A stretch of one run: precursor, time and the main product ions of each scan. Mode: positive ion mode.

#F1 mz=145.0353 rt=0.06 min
122.019,1.00; 121.966,0.14; 104.009,0.03; 97.008,0.05; 84.960,0.13; 62.929,0.04

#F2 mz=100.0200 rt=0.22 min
95.019,0.04; 84.081,0.05; 83.015,0.07; 82.014,1.00; 78.009,0.02; 77.009,0.31; 59.999,0.05; 59.941,0.07; 58.998,0.57; 58.954,0.02;
58.933,0.03

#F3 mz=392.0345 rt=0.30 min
392.034,0.30; 374.023,0.19; 290.085,0.10; 256.979,0.04; 142.948,0.08; 124.938,1.00

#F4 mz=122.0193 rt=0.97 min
122.019,1.00; 120.024,0.02; 116.966,0.05; 104.009,0.05; 99.003,0.05; 98.956,0.01; 97.008,0.20; 95.049,0.01; 80.993,0.01; 80.945,0.02;
80.050,0.01; 78.997,0.06; 62.929,0.02; 60.987,0.03

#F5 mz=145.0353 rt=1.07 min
145.035,0.03; 122.019,1.00; 121.966,0.08; 118.065,0.03; 104.009,0.04; 97.008,0.05; 84.960,0.14; 78.997,0.02

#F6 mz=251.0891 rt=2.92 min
251.089,1.00; 242.999,0.07; 241.023,0.27; 232.928,0.08; 224.992,0.09; 223.014,0.24; 194.911,0.07; 122.917,0.07; 94.110,0.06; 63.933,0.05

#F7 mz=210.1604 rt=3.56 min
192.102,0.06; 186.965,0.25; 185.814,0.04; 144.155,0.04; 141.139,1.00; 84.960,0.23

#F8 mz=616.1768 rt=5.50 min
616.177,1.00; 558.168,0.10; 557.163,0.52; 499.152,0.02; 498.150,0.15; 323.841,0.01; 305.261,0.01

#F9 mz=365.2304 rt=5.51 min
365.230,1.00; 235.131,0.12; 105.969,0.03

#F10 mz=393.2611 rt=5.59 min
393.262,1.00; 328.929,0.05; 225.784,0.05; 133.994,0.05; 125.862,0.04; 121.109,0.04

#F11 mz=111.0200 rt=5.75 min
98.007,0.07; 97.010,0.33; 96.009,0.04; 90.948,0.03; 89.002,0.23; 88.952,0.07; 88.004,1.00; 87.004,0.61; 79.018,0.03; 78.999,0.04;
77.999,0.14; 72.937,0.03; 70.942,0.22; 70.065,0.02

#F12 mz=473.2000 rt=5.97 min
473.198,1.00; 455.188,0.40; 423.726,0.07; 337.206,0.13; 330.954,0.07; 319.194,0.44; 262.968,0.06; 228.980,0.26; 228.943,0.07; 210.968,0.41;
172.952,0.16; 154.942,0.38; 142.905,0.07; 136.932,0.08

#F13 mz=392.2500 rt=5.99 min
392.249,1.00; 207.081,0.04; 161.131,0.05; 78.946,0.04; 58.932,0.04

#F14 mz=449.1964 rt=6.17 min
449.198,1.00; 431.186,0.07; 351.941,0.05; 347.756,0.05; 328.975,0.05; 228.978,0.31; 212.983,0.06; 210.968,0.52; 192.957,0.09; 172.952,0.53;
172.930,0.05; 154.942,0.57; 147.155,0.06; 136.931,0.36; 111.859,0.06; 52.038,0.04

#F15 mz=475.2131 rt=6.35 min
475.213,1.00; 457.202,0.27; 355.996,0.03; 339.220,0.15; 321.210,0.07; 228.978,0.28; 210.968,0.35; 192.959,0.04; 190.962,0.05; 187.952,0.03;
187.929,0.03; 176.854,0.03; 172.952,0.33; 154.942,0.39; 146.050,0.03; 136.931,0.34; 123.919,0.02

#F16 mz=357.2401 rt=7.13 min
357.240,1.00; 339.229,0.03; 304.007,0.02; 264.268,0.04; 184.074,0.13; 145.116,0.02; 143.160,0.02; 133.975,0.05; 115.964,0.50

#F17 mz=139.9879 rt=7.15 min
139.988,0.05; 116.972,1.00; 98.961,0.10; 74.097,0.03; 67.935,0.02; 57.935,0.18; 56.965,0.03

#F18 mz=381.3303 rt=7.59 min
381.330,1.00; 372.788,0.07; 300.892,0.07; 266.321,0.07; 202.897,0.07; 194.042,0.07; 145.043,0.16; 129.048,0.11; 51.972,0.05

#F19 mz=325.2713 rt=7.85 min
325.271,1.00; 309.256,0.01; 261.895,0.12; 254.834,0.01; 243.884,0.05; 238.880,0.02; 233.901,0.11; 184.888,0.01; 116.972,0.05; 80.888,0.01;
53.990,0.01

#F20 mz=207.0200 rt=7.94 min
184.002,0.11; 165.991,0.08; 156.991,0.04; 133.975,0.21; 116.973,0.04; 115.964,1.00

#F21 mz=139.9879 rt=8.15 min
139.988,0.05; 116.972,1.00; 98.961,0.10; 74.097,0.04; 57.935,0.19

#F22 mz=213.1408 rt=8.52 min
213.142,1.00; 208.885,0.07; 195.132,0.23; 149.941,0.11; 145.043,0.23; 139.969,0.07; 131.930,0.12; 129.048,0.20; 121.957,0.19; 91.864,0.06;
88.076,0.27

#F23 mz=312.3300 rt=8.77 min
312.325,1.00; 298.265,0.05; 70.037,0.05; 52.042,0.04

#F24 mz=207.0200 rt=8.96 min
184.002,0.10; 165.991,0.08; 165.113,0.04; 156.991,0.04; 133.975,0.22; 116.973,0.04; 115.964,1.00

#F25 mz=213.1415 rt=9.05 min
213.142,1.00; 197.111,0.08; 195.132,0.24; 179.099,0.06; 149.940,0.24; 145.043,0.34; 131.930,0.21; 129.048,0.24; 122.118,0.05; 121.957,0.12;
101.028,0.05; 88.076,0.22; 65.004,0.05

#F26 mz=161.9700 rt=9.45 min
122.084,0.93; 111.969,0.93; 105.034,1.00; 82.989,0.76; 52.066,0.77

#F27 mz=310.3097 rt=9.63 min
310.308,1.00; 264.988,0.20; 247.044,0.05; 246.978,0.40; 160.965,0.09; 142.955,0.10; 102.119,0.06; 83.946,0.04; 51.950,0.05; 50.078,0.03

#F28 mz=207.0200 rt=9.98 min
184.001,0.12; 165.991,0.06; 156.990,0.04; 133.975,0.20; 116.972,0.04; 115.964,1.00

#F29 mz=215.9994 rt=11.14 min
173.989,0.43; 166.111,0.05; 138.030,0.05; 87.977,1.00; 74.102,0.03; 54.039,0.03

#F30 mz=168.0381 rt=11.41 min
150.067,0.04; 135.970,0.20; 127.967,0.03; 126.103,0.04; 126.066,0.03; 125.082,0.10; 119.087,0.02; 118.967,0.35; 117.960,1.00; 109.076,0.04;
104.951,0.10; 86.941,0.10; 76.022,0.03; 59.931,0.02; 59.068,0.02

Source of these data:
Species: Mus musculus
Instrument: Q Exactive
Preparation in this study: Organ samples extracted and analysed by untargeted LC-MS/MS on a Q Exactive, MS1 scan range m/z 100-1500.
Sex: female
Study: ABX 3D Mouse Plates 22-28
